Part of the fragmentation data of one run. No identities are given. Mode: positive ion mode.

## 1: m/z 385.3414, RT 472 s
strong (>30%): 127.039 161.092 269.247
medium (5-30%): 144.065 145.068 162.097 273.217 308.298
weak (<5%): 128.045

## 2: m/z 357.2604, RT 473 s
strong (>30%): 269.247
medium (5-30%): 270.249 296.295
weak (<5%): 297.295 357.258

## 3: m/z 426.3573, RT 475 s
strong (>30%): 307.263
medium (5-30%): 95.085 140.107 308.265 426.356
weak (<5%): 107.087 109.102 127.078 131.084 149.135 168.101 297.253 309.270 309.296

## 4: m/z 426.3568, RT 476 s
strong (>30%): 307.263
medium (5-30%): 109.101 308.266 426.355
weak (<5%): 93.070 95.087 105.067 107.087 119.086 120.101 123.117 140.106 159.119 280.225

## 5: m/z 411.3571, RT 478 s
strong (>30%): 152.070 153.054 170.080
medium (5-30%): 124.076 125.060 142.087 154.057 169.098 171.086 187.106 282.205 299.232
weak (<5%): 126.063 281.224

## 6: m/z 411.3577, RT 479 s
strong (>30%): 152.071 153.055 170.081
medium (5-30%): 124.075 125.060 154.058 169.097 171.083 187.107 299.229
weak (<5%): 126.064 142.085 281.220 282.205

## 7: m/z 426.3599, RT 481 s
strong (>30%): 307.261 322.310 323.312
medium (5-30%): 95.085 308.265 426.358
weak (<5%): 109.102 121.101 123.119 133.102 324.319

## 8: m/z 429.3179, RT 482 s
strong (>30%): 429.317
medium (5-30%): 109.105 307.262 308.264 323.308 324.318

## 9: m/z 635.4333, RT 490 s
strong (>30%): 635.433

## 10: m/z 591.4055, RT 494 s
strong (>30%): 591.406
weak (<5%): 495.383

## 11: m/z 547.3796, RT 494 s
strong (>30%): 547.379
weak (<5%): 177.114

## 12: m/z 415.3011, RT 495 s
strong (>30%): 415.301
medium (5-30%): 132.102 309.277
weak (<5%): 114.091 133.103 136.917 282.276 283.259 295.263 310.280

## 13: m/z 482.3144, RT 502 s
strong (>30%): 283.263
medium (5-30%): 227.200 228.203 284.266 402.351 482.315
weak (<5%): 164.125 285.266

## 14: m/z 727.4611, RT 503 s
strong (>30%): 727.459
medium (5-30%): 133.082

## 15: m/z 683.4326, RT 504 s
strong (>30%): 683.433
weak (<5%): 310.270

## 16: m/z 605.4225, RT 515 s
strong (>30%): 605.420

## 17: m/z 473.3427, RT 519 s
strong (>30%): 473.343

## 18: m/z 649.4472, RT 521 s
strong (>30%): 649.448
weak (<5%): 648.295 648.796

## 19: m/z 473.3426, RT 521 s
strong (>30%): 473.342

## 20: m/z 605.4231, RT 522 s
strong (>30%): 605.423
weak (<5%): 299.056

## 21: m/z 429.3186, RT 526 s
strong (>30%): 311.294 429.318
medium (5-30%): 312.296

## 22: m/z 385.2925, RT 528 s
strong (>30%): 385.293
medium (5-30%): 297.277
weak (<5%): 283.262 298.282

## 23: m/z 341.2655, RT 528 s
strong (>30%): 341.265
medium (5-30%): 283.261
weak (<5%): 106.089

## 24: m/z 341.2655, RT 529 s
strong (>30%): 341.264

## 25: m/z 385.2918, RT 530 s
strong (>30%): 297.277 385.291
medium (5-30%): 298.281
weak (<5%): 283.256

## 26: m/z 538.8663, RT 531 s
strong (>30%): 215.127 283.262
medium (5-30%): 177.109 289.159 333.190
weak (<5%): 213.121 340.321

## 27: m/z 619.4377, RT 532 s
strong (>30%): 619.438

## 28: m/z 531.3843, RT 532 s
strong (>30%): 531.384
weak (<5%): 177.108

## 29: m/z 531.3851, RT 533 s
strong (>30%): 531.386
weak (<5%): 333.191

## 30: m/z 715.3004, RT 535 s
strong (>30%): 715.301
medium (5-30%): 301.061
weak (<5%): 283.044 299.061

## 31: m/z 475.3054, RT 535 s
strong (>30%): 475.304
medium (5-30%): 133.088 144.076 177.112 221.138 283.266 311.295 473.344

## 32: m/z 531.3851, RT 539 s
strong (>30%): 531.384

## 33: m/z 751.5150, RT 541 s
strong (>30%): 751.517
weak (<5%): 134.092 747.951

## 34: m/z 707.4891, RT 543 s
strong (>30%): 707.490
weak (<5%): 134.090

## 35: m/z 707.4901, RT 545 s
strong (>30%): 707.489
weak (<5%): 703.962

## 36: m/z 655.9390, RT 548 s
strong (>30%): 133.086 144.076 177.111 221.138
medium (5-30%): 166.091 178.119 188.101 210.115 243.150 289.166 333.190 611.309

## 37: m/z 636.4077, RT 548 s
strong (>30%): 636.404
medium (5-30%): 377.215
weak (<5%): 133.087 144.077 166.089 177.110 188.103 221.138 333.190 375.194 413.293 633.411 633.900 634.408

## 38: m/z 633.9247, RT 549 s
strong (>30%): 133.085 144.076 166.087 177.113 188.102 289.161 333.184 631.431
medium (5-30%): 102.068 210.113 221.139 265.160 377.212 421.232

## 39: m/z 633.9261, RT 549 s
strong (>30%): 133.086 144.076 177.111 285.278 377.210
medium (5-30%): 155.098 166.089 197.220 210.113 232.121 333.188 393.208 399.272 419.221

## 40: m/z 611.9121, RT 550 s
strong (>30%): 133.087 144.076 166.089 177.111 188.099 333.188 377.214
medium (5-30%): 124.082 178.115 210.114 221.137 232.137 413.282 421.239

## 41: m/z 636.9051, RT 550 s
strong (>30%): 636.905
medium (5-30%): 144.075 166.087 177.109 221.136 333.188 419.230
weak (<5%): 377.222

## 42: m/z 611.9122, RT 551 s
strong (>30%): 133.086 144.076 177.112 289.167 333.187 377.210
medium (5-30%): 155.098 166.090 188.101 265.164 415.248 421.244 471.325 569.308

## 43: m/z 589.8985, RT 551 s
strong (>30%): 133.086 144.077 166.089 177.111 188.102 221.137 333.185 377.209 569.305
medium (5-30%): 117.091 124.080 134.089 155.097 289.158

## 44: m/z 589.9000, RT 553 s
strong (>30%): 133.085 144.076 166.089 177.113 333.186 377.217
medium (5-30%): 178.115 201.107 210.108 221.132 289.163 311.289 419.223 551.306

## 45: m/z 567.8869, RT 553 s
strong (>30%): 133.085 144.076 166.089 177.112 221.142 333.186
medium (5-30%): 131.071 188.102 303.143 334.186 375.197 377.214 378.218 419.227

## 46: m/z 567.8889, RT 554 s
strong (>30%): 133.086 144.077 177.111 221.136 377.212
medium (5-30%): 166.089 188.102 210.116 243.157 283.262 333.189 419.222 489.284 491.282

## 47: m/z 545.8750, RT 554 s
strong (>30%): 133.085 144.076 166.087 177.113 333.188 377.211
medium (5-30%): 188.102 210.116 221.138 289.160 375.200 399.264 443.301 481.258

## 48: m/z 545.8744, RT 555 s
strong (>30%): 133.086 144.076 166.088 177.112 333.186
medium (5-30%): 124.082 188.103 265.162 289.161 375.195 377.213 421.233 457.305 525.293

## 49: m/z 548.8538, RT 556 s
strong (>30%): 548.853
medium (5-30%): 133.084 144.076 177.113 377.213
weak (<5%): 166.088 419.219 421.239 435.216

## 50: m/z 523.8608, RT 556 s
strong (>30%): 133.086 144.076 177.112 283.261 377.213
medium (5-30%): 155.097 166.091 188.099 199.131 221.137 289.162 333.186 375.199 421.241

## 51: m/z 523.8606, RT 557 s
strong (>30%): 133.085 144.076 177.111 283.260 333.187
medium (5-30%): 166.088 199.131 221.136 289.157 377.214 378.217 413.283 419.222 481.263

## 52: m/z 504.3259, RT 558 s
strong (>30%): 504.326
medium (5-30%): 133.085 144.076 177.113 377.211
weak (<5%): 166.089 289.163 331.172 333.187 375.202 421.234 481.258 501.372 502.371

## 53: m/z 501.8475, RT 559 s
strong (>30%): 133.085 144.076 177.113 221.138 333.187
medium (5-30%): 166.090 287.148 289.163 377.214 413.292 419.223 421.244 457.320 481.261

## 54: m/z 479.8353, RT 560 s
strong (>30%): 133.086 144.077 166.087 177.112 289.160 331.174 333.189 377.212
medium (5-30%): 221.137 378.219 413.285 421.234 427.307 457.317

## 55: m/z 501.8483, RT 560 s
strong (>30%): 133.087 144.076 166.089 177.112 188.100 221.135 333.191 375.197
medium (5-30%): 117.091 261.132 289.160 290.168 413.287 421.242

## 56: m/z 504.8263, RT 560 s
strong (>30%): 504.826
medium (5-30%): 133.085 144.076 177.110 289.157 377.211 502.375

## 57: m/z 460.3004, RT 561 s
strong (>30%): 460.299
medium (5-30%): 177.112 333.183
weak (<5%): 133.085 144.076 166.092 217.102 233.066 289.164 375.196 377.210 437.229 457.297 457.792

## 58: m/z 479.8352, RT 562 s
strong (>30%): 133.085 166.091 177.111 333.191 377.206
medium (5-30%): 144.077 178.118 217.102 261.123 334.191 421.242 437.240 457.304 463.243

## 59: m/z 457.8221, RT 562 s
strong (>30%): 133.088 134.088 144.077 166.092 177.112 188.104 333.186 377.208 419.216 427.297
medium (5-30%): 178.125 334.190 375.194 437.236

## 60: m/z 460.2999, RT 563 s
strong (>30%): 460.298
medium (5-30%): 133.085 177.110
weak (<5%): 333.188 377.211 393.214 437.240

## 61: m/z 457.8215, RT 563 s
strong (>30%): 133.087 144.075 166.087 177.112 277.090 309.275 333.194 377.214 413.284 435.265 437.232 455.341

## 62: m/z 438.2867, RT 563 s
strong (>30%): 438.287
medium (5-30%): 133.085 277.095 435.277 435.776

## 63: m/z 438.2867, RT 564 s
strong (>30%): 438.285
medium (5-30%): 177.111 435.277 435.778

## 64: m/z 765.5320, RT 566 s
strong (>30%): 765.530
weak (<5%): 147.052

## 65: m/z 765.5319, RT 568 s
strong (>30%): 765.531

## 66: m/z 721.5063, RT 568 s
strong (>30%): 721.506

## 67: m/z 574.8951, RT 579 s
strong (>30%): 133.087 177.108 215.129 221.140 289.163 377.214

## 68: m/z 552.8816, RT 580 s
strong (>30%): 102.069 133.085 144.075 177.111 221.137 283.267 333.184 377.217 525.288

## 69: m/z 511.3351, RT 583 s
strong (>30%): 511.333
medium (5-30%): 133.085 144.077 177.113 221.138 508.320
weak (<5%): 188.102 333.184 375.195 377.212 435.212 471.329 481.262 508.817

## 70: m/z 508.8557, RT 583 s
strong (>30%): 102.071 124.082 133.086 144.077 166.089 177.112 221.135 289.159 334.190 377.216 427.337 441.321 463.252 486.345

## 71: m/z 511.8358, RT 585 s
strong (>30%): 511.833
medium (5-30%): 133.084 144.074 177.116 333.186 377.212 419.228

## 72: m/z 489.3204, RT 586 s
strong (>30%): 489.319
medium (5-30%): 133.087 144.075 166.091 177.110 289.163 333.185 377.212 481.263
weak (<5%): 179.121 363.168 421.237 422.241 486.816

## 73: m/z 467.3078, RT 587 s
strong (>30%): 467.306
medium (5-30%): 133.086 144.080 464.805
weak (<5%): 166.093 177.110 377.213 427.305

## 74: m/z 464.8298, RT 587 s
strong (>30%): 133.086 144.077 166.090 177.112 221.139 333.188 437.229 463.243

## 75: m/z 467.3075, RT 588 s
strong (>30%): 467.307
medium (5-30%): 144.075 166.086 177.117 333.189 437.235

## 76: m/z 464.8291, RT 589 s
strong (>30%): 133.084 144.074 166.089 289.158 333.186

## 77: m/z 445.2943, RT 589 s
strong (>30%): 133.088 445.291
medium (5-30%): 311.295 443.289

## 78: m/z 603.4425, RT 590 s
strong (>30%): 603.443

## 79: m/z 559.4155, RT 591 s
strong (>30%): 559.418
weak (<5%): 311.286

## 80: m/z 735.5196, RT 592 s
strong (>30%): 735.520

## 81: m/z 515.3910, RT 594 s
strong (>30%): 515.391
weak (<5%): 258.166

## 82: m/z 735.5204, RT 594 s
strong (>30%): 735.520
weak (<5%): 133.087

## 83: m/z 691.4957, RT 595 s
strong (>30%): 691.495
weak (<5%): 133.084

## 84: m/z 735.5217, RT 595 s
strong (>30%): 735.521
weak (<5%): 177.112

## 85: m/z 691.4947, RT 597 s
strong (>30%): 691.495

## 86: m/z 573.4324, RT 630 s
strong (>30%): 573.433
weak (<5%): 435.269

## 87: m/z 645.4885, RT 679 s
strong (>30%): 645.490

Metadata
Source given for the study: Homo sapiens
MS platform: maXis
Material: child mattress dust
Health: no asthma
Data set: Mattress Dust
MassIVE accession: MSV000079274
